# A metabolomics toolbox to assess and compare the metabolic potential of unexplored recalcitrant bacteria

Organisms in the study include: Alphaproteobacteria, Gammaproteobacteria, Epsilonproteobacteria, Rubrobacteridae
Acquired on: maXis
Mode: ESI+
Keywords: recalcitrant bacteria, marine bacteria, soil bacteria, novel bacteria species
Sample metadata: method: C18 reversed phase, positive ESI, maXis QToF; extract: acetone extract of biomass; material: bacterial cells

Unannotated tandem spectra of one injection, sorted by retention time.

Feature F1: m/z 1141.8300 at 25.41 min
	815.543 Th, 11
	859.576 Th, 80
	860.580 Th, 43
	861.581 Th, 8
	931.602 Th, 13
	932.598 Th, 9
	1141.831 Th, 1000

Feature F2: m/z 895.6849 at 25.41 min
	226.952 Th, 15
	265.961 Th, 15
	893.649 Th, 17
	895.685 Th, 1000

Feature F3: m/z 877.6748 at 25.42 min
	90.977 Th, 9
	226.952 Th, 21
	362.929 Th, 8
	430.914 Th, 6
	877.675 Th, 1000

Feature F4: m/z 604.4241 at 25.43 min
	569.406 Th, 6
	604.425 Th, 1000

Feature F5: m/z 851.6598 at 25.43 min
	226.952 Th, 31
	851.660 Th, 1000

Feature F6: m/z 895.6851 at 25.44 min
	90.977 Th, 22
	226.952 Th, 45
	265.962 Th, 33
	362.927 Th, 23
	893.646 Th, 46
	895.686 Th, 1000

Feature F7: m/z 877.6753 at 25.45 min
	90.977 Th, 11
	226.952 Th, 22
	362.927 Th, 8
	430.915 Th, 7
	877.674 Th, 1000

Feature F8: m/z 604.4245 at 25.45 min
	265.963 Th, 7
	309.279 Th, 5
	604.424 Th, 1000

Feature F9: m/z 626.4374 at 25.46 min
	309.279 Th, 7
	591.417 Th, 23
	591.918 Th, 9
	626.438 Th, 1000

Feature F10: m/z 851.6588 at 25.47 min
	226.953 Th, 24
	265.963 Th, 20
	626.434 Th, 11
	851.660 Th, 1000

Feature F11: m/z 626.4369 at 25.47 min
	309.280 Th, 8
	591.418 Th, 12
	591.920 Th, 6
	626.438 Th, 1000

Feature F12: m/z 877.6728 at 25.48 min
	90.977 Th, 7
	226.952 Th, 18
	362.927 Th, 6
	877.675 Th, 1000

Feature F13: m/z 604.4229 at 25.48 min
	226.952 Th, 6
	265.963 Th, 12
	604.424 Th, 1000

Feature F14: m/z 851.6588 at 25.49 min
	129.988 Th, 13
	226.952 Th, 25
	265.965 Th, 25
	626.435 Th, 19
	626.940 Th, 19
	851.659 Th, 1000

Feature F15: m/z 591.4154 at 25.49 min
	309.281 Th, 20
	589.428 Th, 72
	591.417 Th, 1000

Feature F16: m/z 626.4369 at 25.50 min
	309.280 Th, 12
	626.438 Th, 1000

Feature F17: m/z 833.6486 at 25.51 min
	90.977 Th, 21
	226.952 Th, 37
	626.438 Th, 14
	626.939 Th, 38
	627.440 Th, 26
	833.649 Th, 1000

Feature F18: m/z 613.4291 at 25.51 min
	309.280 Th, 29
	613.429 Th, 1000

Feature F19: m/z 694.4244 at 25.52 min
	226.952 Th, 25
	591.416 Th, 44
	591.918 Th, 29
	626.438 Th, 1000
	626.939 Th, 719
	627.442 Th, 308
	627.941 Th, 81

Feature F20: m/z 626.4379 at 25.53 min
	309.280 Th, 12
	626.438 Th, 1000

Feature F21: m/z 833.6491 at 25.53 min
	90.977 Th, 10
	158.965 Th, 7
	226.953 Th, 27
	626.437 Th, 14
	626.941 Th, 22
	627.443 Th, 12
	627.943 Th, 8
	833.649 Th, 1000

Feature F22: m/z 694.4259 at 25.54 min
	626.439 Th, 1000
	626.940 Th, 711
	627.442 Th, 296
	627.942 Th, 83
	628.440 Th, 23

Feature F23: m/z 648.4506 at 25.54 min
	309.280 Th, 16
	582.914 Th, 9
	613.430 Th, 89
	613.932 Th, 57
	614.433 Th, 29
	648.451 Th, 1000

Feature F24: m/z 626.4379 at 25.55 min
	309.280 Th, 12
	626.438 Th, 1000

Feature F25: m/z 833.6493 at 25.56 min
	90.977 Th, 7
	226.952 Th, 24
	626.437 Th, 9
	626.937 Th, 14
	627.441 Th, 7
	833.650 Th, 1000

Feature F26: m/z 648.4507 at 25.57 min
	309.280 Th, 17
	310.283 Th, 6
	613.431 Th, 32
	613.932 Th, 26
	614.434 Th, 13
	648.451 Th, 1000

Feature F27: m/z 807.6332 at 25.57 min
	90.978 Th, 39
	226.953 Th, 75
	265.963 Th, 46
	626.440 Th, 31
	807.634 Th, 1000

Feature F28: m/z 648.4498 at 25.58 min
	309.280 Th, 22
	613.430 Th, 17
	613.932 Th, 15
	614.433 Th, 6
	648.450 Th, 1000

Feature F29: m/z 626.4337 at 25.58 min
	309.280 Th, 9
	626.438 Th, 1000

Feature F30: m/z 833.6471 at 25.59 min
	90.976 Th, 8
	226.953 Th, 22
	626.439 Th, 10
	626.935 Th, 11
	648.455 Th, 11
	648.952 Th, 8
	833.649 Th, 1000
